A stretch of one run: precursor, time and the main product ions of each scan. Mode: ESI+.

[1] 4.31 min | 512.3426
large, >50%: 126.0247, 335.2357, 353.2465
medium, 15-50%: 229.1553, 460.2483, 371.2573, 208.0642, 317.2261, 307.2385, 175.1121, 161.1344, 478.2598
small, <15%: 159.1191, 177.0538, 337.2494, 213.1641, 227.1418, 171.1168

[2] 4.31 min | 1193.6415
large, >50%: 516.2977, 498.2919
medium, 15-50%: 496.2663, 480.2748, 462.2651, 497.2726, 517.2988, 481.2786, 499.2812
small, <15%: 677.3542, 464.2720, 852.7321, 1031.5673, 352.1085, 518.2992, 208.0672, 229.1504, 480.1841

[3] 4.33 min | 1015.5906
large, >50%: 496.2706, 480.2748, 464.2806
medium, 15-50%: 498.2838, 462.2642, 497.2726, 482.2870, 481.2785, 465.2846, 478.2617, 499.2857, 516.2971
small, <15%: 514.2817, 463.2673, 500.3004, 466.2809, 483.2926, 1015.5970

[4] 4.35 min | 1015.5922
large, >50%: 480.2757, 462.2650, 498.2857, 464.2801
medium, 15-50%: 496.2709, 516.2958, 481.2789, 463.2686, 499.2892, 465.2843, 482.2866
small, <15%: 478.2611, 497.2733, 500.2952, 517.2999, 514.2800, 337.2520, 460.2491

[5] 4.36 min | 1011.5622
large, >50%: 462.2654, 480.2755, 498.2859
medium, 15-50%: 496.2709, 464.2812, 516.2990, 478.2609, 481.2789, 463.2697
small, <15%: 499.2892, 460.2504, 514.2822, 337.2487, 465.2806, 497.2756, 482.2880, 479.2644, 500.2961

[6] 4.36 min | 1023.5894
large, >50%: 498.2860, 516.2977, 480.2757, 1015.5969
medium, 15-50%: 496.2717, 517.3001, 499.2906, 462.2650, 464.2776, 514.2795, 1016.6093, 481.2779, 482.2891, 497.2699, 518.2938
small, <15%: 500.2957, 1013.5701, 1011.5768

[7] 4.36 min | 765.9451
large, >50%: 462.2643, 480.2755, 498.2860
medium, 15-50%: 464.2809, 516.2979, 481.2800, 463.2674, 499.2880, 482.2896, 496.2732
small, <15%: 465.2837, 517.2988, 478.2605, 337.2489, 514.2767, 500.2902, 460.2502, 466.2877

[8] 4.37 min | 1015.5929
large, >50%: 462.2646, 480.2765, 498.2864
medium, 15-50%: 463.2682, 516.2975, 464.2776, 481.2790, 499.2915
small, <15%: 478.2594, 496.2714, 482.2807, 517.3002, 337.2508, 465.2833, 500.2892, 514.2826, 460.2508, 497.2742

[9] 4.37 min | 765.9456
large, >50%: 462.2651, 480.2762, 498.2873
medium, 15-50%: 516.2966, 463.2684, 464.2763, 481.2786, 499.2889
small, <15%: 517.2980, 337.2520, 482.2866, 465.2798, 460.2517, 500.2867, 518.2944, 496.2683, 478.2619, 514.2748

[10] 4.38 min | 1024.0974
large, >50%: 516.2960, 498.2875
medium, 15-50%: 480.2758, 1015.5972, 1016.5992, 462.2644, 517.3007, 499.2891, 1017.5978
small, <15%: 496.2713, 481.2803, 500.2947, 514.2846, 464.2757, 478.2561, 463.2696, 1013.5895, 518.3034

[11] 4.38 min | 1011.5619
large, >50%: 462.2658, 480.2746, 498.2869
medium, 15-50%: 516.2970, 463.2704, 464.2800, 499.2916
small, <15%: 481.2783, 478.2599, 496.2694, 337.2504, 517.2985, 514.2816, 482.2922, 465.2856, 460.2467, 497.2720, 500.2839

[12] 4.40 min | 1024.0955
large, >50%: 516.2980, 498.2848
medium, 15-50%: 480.2791, 1015.5955, 517.2999, 499.2893, 462.2626, 1016.6052
small, <15%: 1017.5966, 481.2782, 518.2978, 1013.5792, 514.2816, 500.2862, 463.2679, 496.2681, 482.2815, 464.2818

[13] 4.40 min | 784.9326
large, >50%: 538.2808, 462.2663
medium, 15-50%: 498.2873, 480.2733, 516.2967, 463.2617, 539.2764, 499.2924
small, <15%: 481.2720, 464.2677, 337.2516, 540.2927, 517.3085, 500.2878, 482.2755, 520.2701, 538.2249, 413.2564

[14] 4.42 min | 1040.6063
large, >50%: 1031.5918, 1032.5911
medium, 15-50%: 516.2990, 498.2882, 1033.5916, 480.2761, 533.3226, 517.3007
small, <15%: 462.2658, 499.2892, 534.3273, 1034.5999, 538.2822, 481.2758, 463.2699, 1036.6023, 535.3107, 1032.5079

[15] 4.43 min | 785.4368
large, >50%: 538.2787, 462.2638
medium, 15-50%: 498.2868, 480.2745, 516.2964, 463.2693, 539.2823, 481.2819, 499.2859
small, <15%: 517.2970, 520.2720, 533.3196, 540.2840, 464.2697, 337.2463, 482.2791, 413.2620, 534.3318

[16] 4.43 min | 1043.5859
large, >50%: 1031.5919, 1032.5927, 516.2993
medium, 15-50%: 498.2886, 533.3251, 1033.5944, 480.2737, 462.2683, 517.3000
small, <15%: 1034.6001, 499.2892, 481.2791, 538.2788, 534.3259, 518.2980, 463.2685, 535.3268, 1035.5856

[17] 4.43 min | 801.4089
large, >50%: 462.2652, 463.2726, 480.2751
medium, 15-50%: 498.2872, 337.2551, 481.2890, 516.2964
small, <15%: 499.2865, 500.2853, 517.3068, 126.0272, 318.1874, 338.2525, 482.2789, 464.2658, 353.1500, 534.3218, 570.2247

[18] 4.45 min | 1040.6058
large, >50%: 1031.5891, 1032.5928
medium, 15-50%: 516.2960, 533.3243, 498.2854, 1033.5955, 480.2787, 462.2653
small, <15%: 517.3007, 534.3333, 518.2911, 481.2760, 538.2788, 1034.5825, 499.2882, 539.2903, 1035.6036, 500.2936

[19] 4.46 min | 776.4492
large, >50%: 462.2649, 480.2751, 498.2860
medium, 15-50%: 516.2968, 463.2686, 481.2791, 499.2897
small, <15%: 337.2520, 517.3000, 464.2662, 482.2769, 500.2881, 518.2996, 338.2549

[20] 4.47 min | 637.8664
large, >50%: 227.1759, 326.2440, 199.1821
medium, 15-50%: 462.2630, 199.1433
small, <15%: 425.3185, 480.2921, 475.2877, 229.1537, 245.1282, 215.1405, 398.3197, 376.2177, 344.1870, 200.1554, 327.2278, 397.3201, 192.1112

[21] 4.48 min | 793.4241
large, >50%: 462.2647, 498.2859
medium, 15-50%: 480.2710, 516.2995, 463.2691, 337.2536, 499.2895, 481.2767, 464.2790, 533.3287
small, <15%: 538.2788, 539.2838, 482.2730, 554.2480, 517.2956, 181.1083, 130.0847, 120.0812

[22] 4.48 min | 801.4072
large, >50%: 462.2634
medium, 15-50%: 516.2887, 498.2837, 480.2769, 463.2739, 481.2793
small, <15%: 499.2904, 615.3499, 517.2955, 573.3098, 574.3210, 337.2410, 482.2729, 338.2595, 714.4169, 572.3245, 357.1433, 302.1569

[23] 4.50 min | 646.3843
large, >50%: 215.1392
medium, 15-50%: 462.2609, 286.1710
small, <15%: 216.1398, 227.1783, 229.1531, 287.1772, 481.2738, 480.2762, 228.1760, 568.2692, 263.1408, 299.2013, 353.2537, 171.1222, 553.2885, 199.1817, 644.3847

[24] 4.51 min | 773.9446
large, >50%: 462.2645, 480.2752, 498.2861
medium, 15-50%: 516.2961, 463.2682, 481.2787, 499.2889
small, <15%: 517.3007, 464.2690, 337.2505, 482.2797, 500.2854, 518.2987, 338.2546

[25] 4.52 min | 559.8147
large, >50%: 227.1737, 326.2419, 147.0773, 248.1237, 199.1808
medium, 15-50%: 531.2547, 130.0663, 284.1358, 159.0982, 425.3102, 256.1436, 200.1812, 185.1627, 513.2408, 489.3016, 385.1859, 230.1149, 427.3133

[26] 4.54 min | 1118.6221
large, >50%: 531.2563, 1118.6274
medium, 15-50%: 498.2897, 532.2574, 480.2775, 462.2643, 516.2959, 499.2959, 694.3152, 463.2667
small, <15%: 588.3665, 538.2737, 517.3077, 533.2529, 695.3305, 462.2254, 376.2287, 513.2380

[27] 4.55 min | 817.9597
large, >50%: 462.2655, 480.2758
medium, 15-50%: 463.2656, 498.2861, 516.3013
small, <15%: 481.2757, 337.2605, 464.2629, 531.2545, 126.0243, 499.2994, 532.2605, 211.1636, 517.2940, 465.2791, 482.2815, 538.2885, 447.1406

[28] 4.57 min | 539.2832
large, >50%: 148.0065
medium, 15-50%: 395.2528, 484.2443, 502.2554, 413.2608
small, <15%: 337.2522, 485.2517, 414.2693, 520.2790, 396.2581, 377.2412, 359.2314, 465.2700, 338.2529, 503.2697, 173.1373, 213.1644, 209.1463

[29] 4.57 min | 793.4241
large, >50%: 462.2638, 480.2764, 498.2946
medium, 15-50%: 516.2972, 538.2791, 481.2772, 463.2638, 499.2888, 533.3217, 337.2576
small, <15%: 540.2862, 539.2874, 482.2785, 464.2675, 500.2771, 517.2952, 465.2693, 466.2835

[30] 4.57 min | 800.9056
large, >50%: 462.2654, 498.2890, 480.2748
medium, 15-50%: 463.2696, 516.2978, 337.2520, 481.2874, 464.2715
small, <15%: 499.2731, 517.3020, 533.3199, 482.2763, 551.1957, 261.1574, 152.1119, 360.2330, 243.1685, 319.2417

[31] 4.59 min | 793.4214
large, >50%: 462.2646, 538.2771, 480.2741, 498.2858
medium, 15-50%: 499.2887, 481.2746, 516.2955, 482.2816, 517.2955
small, <15%: 463.2731, 500.2894, 464.2625, 539.3019, 337.2497, 539.2819, 533.3243, 500.2215, 534.3298

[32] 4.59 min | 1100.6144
large, >50%: 462.2663, 480.2762, 498.2883, 516.2983
medium, 15-50%: 499.2948, 464.2715, 463.2759, 517.2999, 482.2770, 481.2902
small, <15%: 337.2509, 500.2810, 518.2935, 1031.6018, 319.2419, 956.4957, 297.2061, 338.2582

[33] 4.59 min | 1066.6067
large, >50%: 498.2832, 516.2975
medium, 15-50%: 480.2816, 517.3025, 1031.6094, 533.3256, 499.2833, 462.2638, 1032.6053
small, <15%: 481.2837, 518.3051, 463.2691, 1033.5946, 692.3195, 550.2946, 464.2707, 1051.5236, 693.3408

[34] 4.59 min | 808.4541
large, >50%: 480.2794, 462.2674, 498.2861, 516.2976
medium, 15-50%: 463.2675, 499.2869, 482.2793, 517.3044, 481.2811, 500.2969
small, <15%: 337.2484, 203.1370, 464.2818, 229.1184, 354.1738, 462.1725, 581.3699, 355.2576

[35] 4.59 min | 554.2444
large, >50%: 554.2428
small, <15%: 536.2294, 208.0658, 129.1054, 253.1859, 148.0074, 349.1996, 229.1539, 105.0757, 226.1147, 207.1052, 84.0888, 426.1055, 518.2365, 184.0764, 243.2113, 518.2003, 413.2521

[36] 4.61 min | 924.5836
large, >50%: 922.0082
medium, 15-50%: 923.0131, 462.2654
small, <15%: 480.2762, 498.2865, 516.2991, 463.2672, 481.2822, 499.2919, 464.2701, 337.2521

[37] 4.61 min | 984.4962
large, >50%: 462.2649, 480.2772, 498.2881
medium, 15-50%: 516.2956, 463.2685, 499.2892, 481.2777
small, <15%: 337.2495, 464.2730, 517.3057, 482.2788, 500.2837, 465.2681, 533.3223, 518.3022, 355.2679, 444.2505

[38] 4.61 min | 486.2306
large, >50%: 177.0926
medium, 15-50%: 137.0619, 120.0852, 233.1625, 257.1513, 247.1705, 178.0965, 86.1019, 275.1654
small, <15%: 201.1026, 325.2409, 149.1338, 141.0194, 191.1049, 258.1552, 261.1541, 185.1321, 116.0741

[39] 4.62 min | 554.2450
large, >50%: 554.2488
small, <15%: 536.2384, 502.2611, 197.1285, 183.1563, 148.0065, 126.0257, 267.1676, 384.1221, 344.1659, 199.1380, 184.1531, 409.2383, 462.2668, 146.0953, 157.1415, 185.1297, 173.1258

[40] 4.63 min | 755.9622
large, >50%: 462.2665, 498.2837
medium, 15-50%: 480.2742, 464.2718, 463.2699, 481.2808, 517.2910, 516.2922
small, <15%: 537.3972, 499.2938, 482.2939, 208.0671, 465.2832, 527.3374, 538.2811, 229.1596, 504.2398, 132.1066

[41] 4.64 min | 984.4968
large, >50%: 462.2663, 480.2761
medium, 15-50%: 498.2905, 463.2710, 516.2983, 481.2795
small, <15%: 499.2912, 337.2508, 464.2766, 517.3030, 430.2902, 482.2821, 500.2928, 518.2928, 338.2547, 465.2837, 449.3125, 420.2231

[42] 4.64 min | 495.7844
large, >50%: 462.2662, 337.2504
medium, 15-50%: 126.0257, 319.2419, 463.2692, 227.1426, 208.0632
small, <15%: 227.1808, 199.1481, 480.2777, 209.1335, 338.2557, 213.1657, 355.2625, 145.1054, 241.1941, 159.1188, 248.0947

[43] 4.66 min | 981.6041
large, >50%: 462.2660, 480.2759, 498.2883
medium, 15-50%: 516.2976, 463.2689, 481.2781, 499.2886
small, <15%: 337.2502, 500.2833, 517.3041, 446.2890, 464.2813, 430.2937, 482.2784, 465.2967, 979.5826, 496.2750

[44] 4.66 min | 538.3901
large, >50%: 148.0068
medium, 15-50%: 337.2522, 483.3588, 147.1171, 484.2472, 413.2643, 319.2457, 395.2586, 501.3702, 462.2701, 502.2511, 464.2667, 538.3885, 338.2549, 227.1446, 484.3633, 209.1321, 129.1058

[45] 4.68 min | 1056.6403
large, >50%: 565.3939
medium, 15-50%: 566.3993, 1031.5931
small, <15%: 516.2969, 480.2731, 538.2768, 498.2887, 1053.5685, 1032.5985, 1054.5802, 462.2674, 567.4008, 539.2792, 1033.6034, 533.3245, 463.2698, 517.2980, 481.2776

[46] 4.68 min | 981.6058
large, >50%: 462.2654, 480.2747
medium, 15-50%: 498.2856, 463.2653, 516.2944, 481.2800
small, <15%: 499.2807, 464.2953, 482.2843, 446.2909, 337.2535, 500.2914, 430.2870, 465.3004, 480.2175, 483.2727, 565.4033, 448.3039

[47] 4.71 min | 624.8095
large, >50%: 622.0273
medium, 15-50%: 623.0295
small, <15%: 247.1100, 185.1671

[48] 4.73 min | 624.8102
large, >50%: 622.0276
small, <15%: 247.1101, 623.0300, 185.1659, 213.1605, 248.1127

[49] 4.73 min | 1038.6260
large, >50%: 462.2651, 498.2864, 480.2745, 523.3386, 537.3517, 516.2968
medium, 15-50%: 481.2796, 524.3391, 538.2789, 463.2703, 499.2917, 464.2744, 505.3275, 500.2884, 1031.5905, 482.2877, 501.3264, 519.3405

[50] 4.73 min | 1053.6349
large, >50%: 537.3510
medium, 15-50%: 538.3525
small, <15%: 538.2758, 533.3243, 516.2967, 480.2765, 1031.5909, 1032.5957, 498.2859, 539.3563, 1053.6398, 462.2719, 499.2940, 1033.5967, 519.3383, 534.3251, 539.2755, 523.3356

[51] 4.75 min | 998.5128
large, >50%: 462.2656, 480.2750
medium, 15-50%: 498.2879, 516.2993, 463.2682, 481.2818, 499.2890, 464.2763
small, <15%: 337.2508, 517.3008, 482.2855, 500.2926, 483.2725, 538.2855, 533.3235, 289.1798, 338.2585, 518.3038

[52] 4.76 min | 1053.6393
large, >50%: 537.3511, 538.2791, 498.2860
medium, 15-50%: 480.2751, 462.2623, 516.2950, 538.3575, 519.3417, 539.2834, 463.2683, 499.2891, 533.3242
small, <15%: 481.2772, 1031.5876, 483.3225, 1033.6085, 517.2964, 307.1922

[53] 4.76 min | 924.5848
large, >50%: 922.0092, 462.2663
medium, 15-50%: 480.2750, 498.2854, 923.0137
small, <15%: 463.2711, 481.2779, 516.2949, 499.2913, 337.2495, 464.2725, 482.2744, 338.2521, 517.3063, 307.1846, 500.2940

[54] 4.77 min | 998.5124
large, >50%: 462.2653, 480.2757, 498.2859
medium, 15-50%: 463.2700, 481.2788, 516.2983
small, <15%: 499.2902, 464.2696, 337.2503, 482.2794, 517.3010, 307.1896, 500.2915, 444.3084, 289.1781, 496.2676, 465.2775, 338.2576

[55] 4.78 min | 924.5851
large, >50%: 922.0091
medium, 15-50%: 462.2646, 480.2778, 923.0112, 498.2917
small, <15%: 463.2667, 481.2759, 516.3000, 337.2537, 464.2834, 499.2957, 307.1939, 482.2813, 517.3026

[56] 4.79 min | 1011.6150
large, >50%: 496.3254, 478.3149, 460.3028
medium, 15-50%: 498.2882, 462.2657, 498.3217, 480.2759, 442.2929, 497.3290, 516.2975, 479.3159, 461.3084
small, <15%: 481.2795, 463.2672, 464.2771, 499.2942, 443.2948, 444.2924

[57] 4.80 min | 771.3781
large, >50%: 303.1692, 180.1027, 356.1323
medium, 15-50%: 462.2669, 481.2166, 304.1750, 305.1833
small, <15%: 480.2738, 357.1371, 181.1051, 463.2688, 470.2652, 498.2890, 337.2508, 481.2722, 464.2713, 482.2220, 646.2986

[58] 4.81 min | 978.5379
large, >50%: 442.2951, 462.2684, 460.3036, 498.2838, 464.2774, 496.3209, 480.2748, 478.3170
medium, 15-50%: 499.2921, 497.3286, 481.2822, 482.2861, 337.2482, 516.2994, 538.2792, 479.3220, 465.3006, 463.2714

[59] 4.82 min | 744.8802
large, >50%: 147.0781, 488.2557
medium, 15-50%: 260.1604, 489.2547
small, <15%: 130.0560, 185.1645, 229.1496, 229.1020, 391.2006, 213.1569, 342.1823, 261.1609, 462.2637, 328.1840, 279.2318, 297.2306, 86.1026, 490.2579

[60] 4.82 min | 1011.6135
large, >50%: 498.2868, 480.2762, 496.3224, 462.2663, 478.3157
medium, 15-50%: 516.2972, 464.2819, 460.3041, 442.2930, 497.3264, 481.2825, 463.2708, 499.2907, 482.2825
small, <15%: 337.2496, 479.3203, 461.3060, 517.3096

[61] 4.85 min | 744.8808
large, >50%: 147.0786, 488.2548
medium, 15-50%: 260.1592, 297.2418, 489.2524, 130.0520, 333.2653, 279.2303, 185.1654, 213.1582
small, <15%: 229.1558, 298.2412, 261.1554, 462.2615, 243.1328, 148.0809, 334.2692, 355.2615

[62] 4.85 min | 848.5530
large, >50%: 462.2652, 480.2762
medium, 15-50%: 463.2688, 498.2862, 337.2492, 481.2815, 297.2398, 279.2332
small, <15%: 464.2744, 516.2955, 126.0265, 499.2867, 371.2568, 808.0026, 500.2860, 338.2517, 315.2483, 333.2562

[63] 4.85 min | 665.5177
large, >50%: 279.2310
medium, 15-50%: 297.2399, 280.2356
small, <15%: 261.2210, 333.2538, 195.1418, 173.1302, 109.1087, 462.2676, 242.1487, 130.0554, 179.1486, 165.1283, 161.1322, 86.1004, 79.0602, 189.1623, 489.3179

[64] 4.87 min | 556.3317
large, >50%: 229.1536, 502.2993, 554.2424
medium, 15-50%: 520.3054, 201.1251, 229.1198, 538.2773, 230.1583, 484.2975, 521.3126, 342.1978, 377.2837, 395.2945, 504.3133, 380.2221, 126.0266, 503.2994, 522.3192

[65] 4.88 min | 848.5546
large, >50%: 462.2639, 480.2737
medium, 15-50%: 498.2852, 463.2705, 337.2512, 481.2790, 279.2323, 297.2401, 371.2552, 464.2800, 499.2855, 229.1517, 807.9877
small, <15%: 126.0249, 808.0315, 86.1022, 516.2926, 338.2501

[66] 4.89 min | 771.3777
large, >50%: 303.1686, 180.1025
medium, 15-50%: 462.2643, 479.1996, 304.1701
small, <15%: 356.1311, 305.1844, 480.2729, 291.1694, 480.1989, 468.2485, 181.1077, 470.2570, 644.2834, 463.2622, 337.2540, 481.2834, 343.1638

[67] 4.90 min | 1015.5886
large, >50%: 498.2870, 480.2758, 462.2658
medium, 15-50%: 464.2728, 516.2945, 481.2786, 499.2870, 463.2688, 482.2883
small, <15%: 538.2820, 500.2932, 323.1795, 499.2094, 517.3028, 496.2735, 539.2747, 483.2778, 337.2515

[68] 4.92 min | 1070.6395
large, >50%: 480.2737, 498.2852, 462.2654, 516.2952, 538.2803
medium, 15-50%: 520.3046, 522.3257, 499.2844, 517.2982, 481.2737, 463.2419
small, <15%: 514.2826, 556.3357, 539.2752, 466.3129, 521.3109, 337.2515, 557.3297

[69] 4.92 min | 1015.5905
large, >50%: 462.2682, 480.2762, 498.2843, 466.3158
medium, 15-50%: 464.2829, 516.2958, 430.2916, 481.2762, 463.2697, 412.2831, 337.2506, 467.3184
small, <15%: 538.2746, 500.2889, 448.3003, 499.2943, 482.2839, 449.3123

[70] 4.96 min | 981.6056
large, >50%: 430.2928, 466.3145, 412.2840
medium, 15-50%: 448.3038, 462.2659, 431.2948, 480.2775, 467.3160, 498.2858
small, <15%: 413.2838, 516.2970, 449.3068, 337.2497, 481.2721, 463.2681, 373.2716, 981.6086, 517.3066

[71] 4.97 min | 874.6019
large, >50%: 412.2823, 430.2928
medium, 15-50%: 466.3142, 448.3011, 413.2864, 431.2953, 337.2491
small, <15%: 467.3179, 449.3071, 466.1968, 373.2707, 414.2895, 432.2948, 338.2499, 355.2651, 319.2455, 462.2677, 468.3192

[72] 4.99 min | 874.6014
large, >50%: 412.2801, 430.2933
medium, 15-50%: 466.3152, 413.2903, 448.3007, 431.2976, 355.2623, 337.2509
small, <15%: 429.3035, 466.1943, 467.3309, 462.2634, 449.3082, 411.2959, 319.2413, 432.3012, 173.0933, 464.2822

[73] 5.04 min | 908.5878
large, >50%: 464.2803
medium, 15-50%: 465.2831, 482.2904, 480.3284
small, <15%: 462.2655, 480.2751, 502.3110, 466.2816, 481.3339, 426.2969, 498.2854, 444.3099, 462.3204, 483.2958, 500.2974, 481.2793, 463.2674, 503.3153

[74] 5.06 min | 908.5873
large, >50%: 464.2802
medium, 15-50%: 465.2838, 482.2914
small, <15%: 466.2835, 483.2950, 500.3034, 462.2644, 481.3356, 502.3128, 480.3314, 480.2773, 484.2928, 463.2677, 501.3057, 498.2878

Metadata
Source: Mus musculus
Acquired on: maXis 4G
Preparation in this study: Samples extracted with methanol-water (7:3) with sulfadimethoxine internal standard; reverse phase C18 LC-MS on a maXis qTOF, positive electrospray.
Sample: extract: methanol-water (7:3); treatment: taurocholic acid gavage; material: jejunum
Title: Bile acids gavage experiment
MassIVE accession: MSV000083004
